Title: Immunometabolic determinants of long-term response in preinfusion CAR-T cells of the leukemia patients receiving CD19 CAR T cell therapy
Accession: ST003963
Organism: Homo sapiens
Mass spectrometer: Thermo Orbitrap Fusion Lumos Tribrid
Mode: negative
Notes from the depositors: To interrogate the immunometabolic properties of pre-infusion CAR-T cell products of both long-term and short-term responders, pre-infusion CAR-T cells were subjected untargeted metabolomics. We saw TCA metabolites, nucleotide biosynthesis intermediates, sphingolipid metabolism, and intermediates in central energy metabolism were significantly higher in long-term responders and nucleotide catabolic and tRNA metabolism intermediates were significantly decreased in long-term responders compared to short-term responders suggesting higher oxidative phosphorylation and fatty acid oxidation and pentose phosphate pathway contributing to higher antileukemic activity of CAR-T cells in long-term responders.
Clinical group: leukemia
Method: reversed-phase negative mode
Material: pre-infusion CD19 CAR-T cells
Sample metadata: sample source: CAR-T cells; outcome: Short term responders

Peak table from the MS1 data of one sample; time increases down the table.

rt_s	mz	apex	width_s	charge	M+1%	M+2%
491	452.9989	3.1e5	45	-	-	-
491	380.9991	3.1e5	44	-	-	-
491	447.0085	3.1e5	51	-	-	-
491	445.0120	2.8e5	49	-	-	-
491	427.0023	2.8e5	48	-	-	-
491	429.0177	2.6e5	54	-	-	-
491	409.0115	2.5e5	42	-	-	-
491	407.0145	2.5e5	48	-	-	-
491	491.0150	2.3e5	47	-	-	-
491	441.0181	2.2e5	52	-	-	-
491	386.9902	2.1e5	69	-	-	-
491	461.0245	2.1e5	49	-	-	-
491	311.1868	2.1e5	3	-	-	-
491	491.0344	1.9e5	40	-	-	-
491	442.9961	1.8e5	62	-	-	-
491	463.0402	1.8e5	44	-	-	-
491	515.0522	1.7e5	40	-	-	-
491	493.0503	1.5e5	44	-	-	-
491	407.0332	1.3e5	62	-	-	-
491	453.0364	1.3e5	43	-	-	-
491	477.0552	9.1e4	32	-	-	-
491	487.0405	9.1e4	51	-	-	-
491	336.9735	8.8e4	2	-	-	-
491	485.0430	8.8e4	22	-	-	-
491	419.0142	3.3e5	35	-	-	-
491	394.9957	3.0e5	45	-	-	-
491	388.9863	2.0e5	32	-	-	-
491	412.9868	2.0e5	45	-	-	-
491	398.9902	1.9e5	57	-	-	-
491	439.0395	1.2e5	63	-	-	-
491	129.9366	8.5e4	30	-	-	-
491	537.0000	7.7e4	7	-	-	-
491	230.9871	7.6e4	8	-	-	-
491	549.0003	7.4e4	6	-	-	-
492	413.0055	3.0e5	55	-	-	-
492	320.9791	1.6e5	11	-	-	-
492	480.9931	1.6e5	37	-	-	-
492	368.9800	1.2e5	42	-	-	-
492	583.0226	7.6e4	4	-	-	-
493	467.0144	3.2e5	49	-	-	-
493	372.9918	3.1e5	27	-	-	-
493	191.1081	2.6e5	66	-	-	-
493	340.9853	2.4e5	18	-	-	-
493	360.9926	2.4e5	39	-	-	-
493	456.9930	2.1e5	46	-	-	-
493	341.0230	9.0e4	7	-	-	-
493	581.0062	9.0e4	11	-	-	-
494	399.0080	3.3e5	59	-	-	-
494	392.9991	2.7e5	46	-	-	-
494	352.9860	2.0e5	44	-	-	-
494	471.0273	2.0e5	43	-	-	-
494	384.9930	1.9e5	68	-	-	-
494	428.9810	1.1e5	38	-	-	-
494	122.0251	6.2e4	5	-	-	-
494	431.0149	3.3e5	70	-	-	-
494	416.9993	3.2e5	61	-	-	-
494	503.0155	2.7e5	51	-	-	-
494	425.0054	2.7e5	49	-	-	-
494	488.9993	2.4e5	49	-	-	-
494	420.9929	2.3e5	40	-	-	-
494	483.0461	2.1e5	42	-	-	-
494	513.0366	2.0e5	42	-	-	-
494	433.0296	1.7e5	45	-	-	-
494	555.0473	1.2e5	10	-	-	-
494	553.0510	1.1e5	15	-	-	-
494	609.0392	1.0e5	10	-	-	-
494	427.0408	9.8e4	88	-	-	-
494	581.0448	9.4e4	13	-	-	-
494	245.0043	9.1e4	8	-	-	-
494	832.6042	8.9e4	8	-	-	-
494	313.1647	8.7e4	5	-	-	-
494	423.0452	8.1e4	12	-	-	-
494	456.0178	7.8e4	10	-	-	-
494	519.0474	7.4e4	4	-	-	-
494	591.0488	7.4e4	9	-	-	-
495	471.0088	3.3e5	51	-	-	-
495	201.3520	3.1e5	6	-	-	-
495	477.0183	2.4e5	56	-	-	-
495	475.0213	2.3e5	59	-	-	-
495	535.0220	2.1e5	56	-	-	-
495	539.0347	1.7e5	42	-	-	-
495	559.0416	1.4e5	60	-	-	-
495	473.0434	1.3e5	50	-	-	-
495	497.0616	9.6e4	46	-	-	-
495	445.0493	9.0e4	37	-	-	-
495	451.0208	3.0e5	33	-	-	-
495	432.9929	3.0e5	43	-	-	-
495	485.0052	3.0e5	41	-	-	-
495	808.3128	2.7e5	14	-	-	-
495	509.0248	2.2e5	40	-	-	-
495	475.0398	1.4e5	44	-	-	-
495	465.0366	1.3e5	49	-	-	-
495	507.0465	9.7e4	18	-	-	-
495	621.0383	9.4e4	5	-	-	-
495	505.0504	9.4e4	39	-	-	-
495	527.0528	9.3e4	14	-	-	-
495	513.0565	8.7e4	4	-	-	-
495	404.9808	8.5e4	14	-	-	-
495	885.5508	8.1e4	4	-	-	-
495	541.0512	7.9e4	2	-	-	-
495	406.9775	7.8e4	8	-	-	-
495	629.0248	7.2e4	6	-	-	-
495	557.0633	7.2e4	5	-	-	-
496	439.0025	2.9e5	60	-	-	-
496	393.0175	2.7e5	60	-	-	-
496	428.9990	2.7e5	58	-	-	-
496	459.0090	2.5e5	48	-	-	-
496	481.0303	2.4e5	40	-	-	-
496	404.9988	2.3e5	38	-	-	-
496	459.0276	2.2e5	51	-	-	-
496	495.0286	2.0e5	77	-	-	-
496	512.9991	1.4e5	45	-	-	-
496	607.0227	1.1e5	4	-	-	-
496	457.0116	2.6e5	44	-	-	-
496	467.0342	2.3e5	50	-	-	-
496	493.0306	2.1e5	26	-	-	-
496	507.0277	1.9e5	53	-	-	-
496	521.0059	1.8e5	48	-	-	-
496	424.9869	1.6e5	49	-	-	-
496	470.9895	1.6e5	32	-	-	-
496	332.9788	9.9e4	26	-	-	-
496	516.9937	8.5e4	12	-	-	-
496	286.9766	7.1e4	5	-	-	-
497	408.9924	3.1e5	41	-	-	-
497	479.0150	2.7e5	45	-	-	-
497	497.0056	2.3e5	45	-	-	-
497	527.0151	2.2e5	54	-	-	-
497	444.9931	2.0e5	44	-	-	-
497	455.0340	1.5e5	38	-	-	-
497	477.0378	1.4e5	92	-	-	-
497	436.9870	1.3e5	75	-	-	-
497	414.9839	1.2e5	49	-	-	-
497	472.9864	9.6e4	49	-	-	-
498	437.0049	2.9e5	43	-	-	-
498	376.9860	2.1e5	37	-	-	-
498	553.0125	1.8e5	49	-	-	-
498	585.0185	1.5e5	40	-	-	-
498	565.0318	8.2e4	12	-	-	-
499	511.0209	2.6e5	40	-	-	-
499	446.9897	1.5e5	54	-	-	-
499	525.0372	1.4e5	41	-	-	-
499	495.0460	1.2e5	49	-	-	-
499	208.0977	1.2e5	2	-	-	-
499	513.0566	6.9e4	4	-	-	-
499	483.0090	3.1e5	90	-	-	-
499	411.0081	2.9e5	64	-	-	-
499	501.0366	2.6e5	50	-	-	-
499	495.0088	2.2e5	64	-	-	-
499	481.0501	1.4e5	37	-	-	-
499	299.2235	1.2e5	2	-	-	-
499	609.0184	9.4e4	5	-	-	-
499	174.9566	8.3e4	6	-	-	-
499	509.0621	6.4e4	7	-	-	-
500	511.0408	1.9e5	49	-	-	-
500	499.0408	1.7e5	43	-	-	-
500	503.0344	1.4e5	45	-	-	-
500	515.0338	1.3e5	38	-	-	-
500	438.9837	1.0e5	31	-	-	-
500	118.9245	8.4e4	33	-	-	-
501	173.9264	1.2e5	83	-	-	-
502	396.9922	2.7e5	47	-	-	-
502	543.0472	1.7e5	42	-	-	-
502	402.9838	1.1e5	65	-	-	-
502	186.9996	8.4e4	3	-	-	-
502	528.9930	7.7e4	3	-	-	-
503	497.0250	2.7e5	61	-	-	-
503	285.2076	2.5e5	3	-	-	-
503	483.0274	1.9e5	37	-	-	-
503	505.0312	1.5e5	45	-	-	-
503	521.0245	1.4e5	44	-	-	-
503	364.9855	1.4e5	56	-	-	-
503	545.0438	1.3e5	37	-	-	-
503	575.0351	8.7e4	17	-	-	-
503	621.0391	8.2e4	3	-	-	-
503	154.9929	6.4e4	6	-	-	-
503	464.9990	2.5e5	47	-	-	-
503	475.0022	2.4e5	47	-	-	-
503	617.0250	1.3e5	32	-	-	-
503	525.0563	1.0e5	42	-	-	-
503	607.0221	7.7e4	3	-	-	-
503	553.0512	7.4e4	3	-	-	-
503	541.0510	7.2e4	14	-	-	-
504	485.0250	2.6e5	57	-	-	-
504	489.0182	2.4e5	43	-	-	-
504	565.0120	1.8e5	36	-	-	-
504	540.9932	8.6e4	6	-	-	-
504	232.9855	7.9e4	6	-	-	-
504	425.0420	7.2e4	6	-	-	-
504	440.9988	3.1e5	83	-	-	-
504	469.0115	2.6e5	44	-	-	-
504	563.0340	1.6e5	51	-	-	-
504	506.9893	1.2e5	41	-	-	-
504	536.9991	1.2e5	39	-	-	-
504	587.0354	9.6e4	16	-	-	-
504	530.9901	8.0e4	5	-	-	-
504	208.9837	7.1e4	5	-	-	-
505	531.0275	2.1e5	50	-	-	-
505	454.9959	2.1e5	42	-	-	-
505	502.9960	2.0e5	32	-	-	-
505	519.0085	1.7e5	25	-	-	-
